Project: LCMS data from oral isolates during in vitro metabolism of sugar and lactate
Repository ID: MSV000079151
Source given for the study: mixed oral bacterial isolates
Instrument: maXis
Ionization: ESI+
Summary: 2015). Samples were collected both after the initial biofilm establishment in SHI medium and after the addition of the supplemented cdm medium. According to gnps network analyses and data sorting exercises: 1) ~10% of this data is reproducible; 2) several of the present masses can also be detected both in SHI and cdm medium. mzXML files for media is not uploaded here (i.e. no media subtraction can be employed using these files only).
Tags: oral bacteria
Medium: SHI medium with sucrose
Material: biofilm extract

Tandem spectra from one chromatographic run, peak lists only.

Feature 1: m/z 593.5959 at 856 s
#mass/charge	rel. int.
223.061	2988
225.044	2417
266.995	1421
281.051	3025
285.006	4133
299.061	4316
310.309	10000
311.253	1605
339.283	1826
355.069	4854
356.067	3523
357.060	2085
591.283	1531
593.592	4705

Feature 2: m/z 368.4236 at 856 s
#mass/charge	rel. int.
133.012	821
145.100	785
175.072	624
215.176	580
266.997	1267
281.050	589
283.031	794
285.007	1686
287.262	767
345.169	651
355.069	2123
356.059	1427
366.368	1026
368.423	10000

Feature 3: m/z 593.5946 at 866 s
#mass/charge	rel. int.
223.063	1116
263.250	751
266.995	868
281.050	1284
285.010	1130
297.079	1591
299.062	2727
309.323	2167
310.310	10000
311.313	2480
327.335	963
355.068	2495
356.069	1415
593.595	4727

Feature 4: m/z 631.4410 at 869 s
#mass/charge	rel. int.
181.133	1848
187.077	3130
192.944	1652
211.075	2979
223.075	10000
224.079	1782
224.111	1696
227.104	3586
253.125	3564
405.179	6890
449.339	6216
450.341	2629
568.023	1826
631.440	4695

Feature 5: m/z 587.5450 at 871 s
#mass/charge	rel. int.
135.969	1025
151.043	1094
167.054	1111
207.054	1008
310.313	1077
327.335	1025
347.259	1077
447.372	1111
490.334	1111
515.240	1606
558.020	1248
565.700	1179
586.042	1401
587.547	10000
